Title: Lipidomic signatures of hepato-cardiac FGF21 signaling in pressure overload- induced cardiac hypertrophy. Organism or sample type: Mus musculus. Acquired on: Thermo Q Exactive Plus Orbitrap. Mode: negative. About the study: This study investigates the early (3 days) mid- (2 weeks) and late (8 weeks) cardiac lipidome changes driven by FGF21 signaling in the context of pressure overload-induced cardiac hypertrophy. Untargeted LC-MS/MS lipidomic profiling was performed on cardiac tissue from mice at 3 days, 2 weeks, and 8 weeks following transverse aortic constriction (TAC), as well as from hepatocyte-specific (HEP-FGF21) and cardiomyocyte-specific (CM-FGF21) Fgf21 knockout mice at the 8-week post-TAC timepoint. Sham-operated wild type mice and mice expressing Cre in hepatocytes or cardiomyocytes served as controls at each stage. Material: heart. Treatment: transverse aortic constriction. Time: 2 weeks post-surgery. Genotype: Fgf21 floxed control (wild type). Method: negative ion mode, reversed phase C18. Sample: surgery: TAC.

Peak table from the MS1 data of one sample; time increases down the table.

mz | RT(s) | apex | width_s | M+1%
359.014 | 361 | 6.7e4 | 12 | -
459.028 | 361 | 6.7e4 | 31 | -
790.540 | 361 | 3.0e5 | 11 | 58
894.549 | 361 | 1.5e5 | 12 | -
305.023 | 361 | 1.1e5 | 26 | -
427.021 | 361 | 8.3e4 | 25 | -
207.004 | 361 | 8.0e4 | 98 | -
421.012 | 361 | 7.9e4 | 36 | -
231.008 | 361 | 7.6e4 | 10 | -
320.998 | 362 | 8.2e4 | 23 | -
221.004 | 362 | 8.2e4 | 32 | -
767.528 | 362 | 7.4e4 | 6 | -
766.541 | 363 | 2.9e5 | 9 | -
816.534 | 363 | 1.4e5 | 11 | -
255.026 | 363 | 8.6e4 | 28 | -
245.004 | 363 | 8.4e4 | 7 | -
401.043 | 363 | 6.8e4 | 21 | -
940.538 | 363 | 2.3e5 | 12 | 63
152.996 | 363 | 1.4e5 | 104 | -
247.000 | 363 | 1.3e5 | 64 | -
451.039 | 363 | 8.9e4 | 32 | -
369.036 | 363 | 8.6e4 | 73 | -
843.552 | 363 | 8.4e4 | 12 | -
315.008 | 363 | 8.3e4 | 54 | -
238.995 | 363 | 8.1e4 | 37 | -
467.014 | 363 | 7.9e4 | 20 | -
895.553 | 363 | 7.9e4 | 12 | -
353.005 | 363 | 7.8e4 | 33 | -
467.034 | 363 | 7.0e4 | 21 | -
367.021 | 363 | 6.9e4 | 21 | -
818.530 | 363 | 6.8e4 | 5 | -
267.006 | 364 | 9.1e4 | 29 | -
607.060 | 364 | 6.8e4 | 25 | -
161.893 | 364 | 6.6e4 | 14 | -
974.492 | 365 | 2.7e5 | 11 | -
262.995 | 365 | 9.7e4 | 56 | -
276.992 | 365 | 8.5e4 | 17 | -
693.038 | 365 | 6.8e4 | 11 | -
768.546 | 365 | 6.5e4 | 5 | -
720.499 | 366 | 1.2e5 | 11 | 52
212.997 | 366 | 1.1e5 | 5 | -
483.046 | 366 | 9.1e4 | 12 | -
533.043 | 366 | 8.6e4 | 97 | -
817.537 | 366 | 7.2e4 | 10 | -
187.097 | 366 | 7.1e4 | 17 | -
214.993 | 366 | 1.0e5 | 89 | -
836.524 | 366 | 1.0e5 | 7 | -
173.002 | 366 | 7.3e4 | 7 | -
418.997 | 366 | 6.9e4 | 14 | -
565.012 | 367 | 7.6e4 | 52 | -
395.015 | 367 | 6.7e4 | 17 | -
355.020 | 368 | 1.8e5 | 47 | -
433.012 | 368 | 1.1e5 | 86 | -
527.015 | 368 | 6.9e4 | 33 | -
180.988 | 368 | 1.1e5 | 24 | -
888.577 | 368 | 7.1e4 | 7 | -
217.009 | 368 | 6.8e4 | 31 | -
703.042 | 368 | 6.5e4 | 5 | -
808.515 | 369 | 1.7e5 | 13 | -
469.030 | 369 | 1.1e5 | 106 | -
192.988 | 369 | 1.1e5 | 106 | -
245.004 | 369 | 9.2e4 | 8 | -
796.515 | 370 | 1.9e5 | 11 | -
385.031 | 370 | 6.7e4 | 8 | -
300.992 | 370 | 1.0e5 | 19 | -
230.988 | 370 | 9.9e4 | 16 | -
307.002 | 370 | 7.8e4 | 33 | -
385.011 | 370 | 7.4e4 | 28 | -
885.551 | 371 | 2.2e5 | 9 | 55
832.551 | 371 | 1.7e5 | 10 | 51
353.025 | 371 | 1.0e5 | 24 | -
789.578 | 371 | 8.9e4 | 9 | -
740.525 | 371 | 7.8e4 | 4 | -
629.025 | 371 | 7.1e4 | 31 | -
505.012 | 371 | 6.6e4 | 36 | -
784.551 | 372 | 1.4e5 | 8 | -
218.988 | 372 | 1.3e5 | 56 | -
230.988 | 372 | 7.8e4 | 7 | -
305.003 | 372 | 7.1e4 | 24 | -
327.008 | 372 | 6.6e4 | 22 | -
222.999 | 372 | 1.1e5 | 59 | -
777.529 | 372 | 9.5e4 | 6 | -
429.037 | 372 | 8.8e4 | 17 | -
809.518 | 372 | 8.1e4 | 17 | -
403.022 | 372 | 7.6e4 | 26 | -
559.022 | 372 | 6.5e4 | 12 | -
199.850 | 373 | 7.5e4 | 11 | -
171.019 | 374 | 6.5e4 | 9 | -
491.342 | 375 | 1.8e5 | 6 | -
215.845 | 375 | 1.3e5 | 10 | -
387.027 | 375 | 1.3e5 | 38 | -
369.000 | 375 | 9.4e4 | 41 | -
641.359 | 375 | 7.5e4 | 4 | -
557.026 | 375 | 7.3e4 | 35 | -
449.024 | 375 | 7.1e4 | 32 | -
695.054 | 375 | 6.6e4 | 7 | -
537.329 | 376 | 1.5e5 | 7 | -
926.593 | 376 | 1.3e5 | 11 | 55
321.018 | 376 | 9.6e4 | 19 | -
164.996 | 376 | 7.1e4 | 103 | -
301.956 | 377 | 1.1e5 | 5 | -
577.032 | 377 | 8.5e4 | 11 | -
248.999 | 377 | 7.5e4 | 25 | -
467.015 | 377 | 6.7e4 | 7 | -
198.864 | 378 | 2.2e5 | 6 | -
233.004 | 378 | 1.5e5 | 42 | -
605.026 | 378 | 8.2e4 | 17 | -
187.977 | 378 | 2.5e5 | 11 | -
259.901 | 378 | 1.7e5 | 4 | -
202.856 | 378 | 1.6e5 | 3 | -
157.900 | 378 | 1.5e5 | 5 | -
161.912 | 378 | 1.4e5 | 5 | -
343.853 | 378 | 1.3e5 | 8 | -
314.861 | 378 | 1.1e5 | 10 | -
495.029 | 378 | 7.0e4 | 18 | -
244.917 | 378 | 6.8e4 | 6 | -
457.032 | 378 | 6.6e4 | 15 | -
331.003 | 378 | 6.6e4 | 9 | -
820.551 | 379 | 3.8e5 | 8 | 52
845.428 | 379 | 3.7e5 | 5 | -
341.858 | 379 | 3.4e5 | 9 | -
871.444 | 379 | 3.1e5 | 5 | 51
863.437 | 379 | 3.0e5 | 5 | 37
836.418 | 379 | 1.9e5 | 5 | 62
473.283 | 379 | 1.8e5 | 9 | 37
431.016 | 379 | 7.3e4 | 20 | -
599.035 | 379 | 7.2e4 | 10 | -
513.019 | 379 | 7.1e4 | 28 | -
527.035 | 379 | 6.9e4 | 29 | -
796.513 | 381 | 4.0e5 | 8 | 40
834.530 | 381 | 3.5e5 | 5 | -
311.169 | 381 | 3.3e5 | 5 | -
866.593 | 381 | 2.9e5 | 8 | -
839.565 | 381 | 2.5e5 | 18 | -
897.551 | 381 | 2.2e5 | 6 | 53
885.422 | 381 | 1.9e5 | 5 | -
297.163 | 381 | 1.9e5 | 6 | -
340.860 | 381 | 1.9e5 | 7 | -
529.237 | 381 | 1.8e5 | 7 | -
961.453 | 381 | 1.7e5 | 13 | 56
913.447 | 381 | 1.7e5 | 3 | -
170.986 | 381 | 1.6e5 | 135 | -
183.933 | 381 | 1.1e5 | 8 | -
222.884 | 381 | 8.5e4 | 25 | -
673.052 | 381 | 8.4e4 | 6 | -
593.044 | 381 | 8.3e4 | 19 | -
228.992 | 381 | 7.2e4 | 6 | -
347.014 | 381 | 6.9e4 | 15 | -
325.185 | 382 | 3.3e5 | 6 | -
797.534 | 382 | 3.3e5 | 8 | -
760.493 | 382 | 3.2e5 | 6 | -
531.238 | 382 | 2.9e5 | 7 | -
887.437 | 382 | 2.7e5 | 7 | -
795.518 | 382 | 2.5e5 | 5 | -
483.279 | 382 | 2.5e5 | 5 | -
512.281 | 382 | 2.0e5 | 6 | -
178.977 | 382 | 1.9e5 | 11 | -
861.544 | 382 | 1.9e5 | 6 | -
780.519 | 382 | 1.6e5 | 5 | -
528.239 | 382 | 1.6e5 | 8 | -
720.498 | 382 | 1.5e5 | 7 | -
212.997 | 382 | 1.3e5 | 18 | -
221.024 | 382 | 8.3e4 | 9 | -
461.044 | 382 | 7.5e4 | 29 | -
180.972 | 384 | 3.0e5 | 8 | -
206.972 | 384 | 2.6e5 | 12 | -
687.535 | 384 | 2.4e5 | 9 | -
192.928 | 384 | 2.4e5 | 9 | -
902.593 | 384 | 2.3e5 | 9 | -
778.540 | 384 | 2.0e5 | 8 | -
226.994 | 384 | 1.7e5 | 66 | -
249.978 | 384 | 1.1e5 | 8 | -
231.087 | 384 | 1.1e5 | 7 | -
289.012 | 384 | 1.0e5 | 26 | -
185.002 | 384 | 8.2e4 | 37 | -
194.923 | 385 | 1.2e5 | 9 | -
864.577 | 385 | 1.1e5 | 8 | -
399.010 | 385 | 7.5e4 | 23 | -
904.513 | 386 | 3.2e5 | 11 | 43
198.941 | 386 | 1.3e5 | 12 | -
333.019 | 386 | 1.3e5 | 49 | -
201.940 | 386 | 1.3e5 | 10 | -
729.472 | 386 | 8.4e4 | 6 | -
269.005 | 386 | 6.5e4 | 21 | -
867.551 | 387 | 2.4e5 | 10 | 84
257.005 | 387 | 1.2e5 | 15 | -
849.752 | 387 | 1.7e5 | 7 | -
206.942 | 387 | 1.2e5 | 7 | -
190.887 | 387 | 9.3e4 | 12 | -
162.892 | 388 | 2.2e5 | 16 | -
918.548 | 388 | 2.2e5 | 12 | -
160.891 | 388 | 1.7e5 | 20 | -
401.006 | 388 | 1.4e5 | 13 | -
733.484 | 388 | 1.1e5 | 9 | -
204.940 | 389 | 2.0e5 | 18 | -
886.437 | 389 | 1.7e5 | 12 | -
808.551 | 389 | 1.5e5 | 9 | -
793.534 | 389 | 1.4e5 | 7 | -
156.894 | 389 | 1.2e5 | 16 | -
918.445 | 389 | 2.5e5 | 15 | -
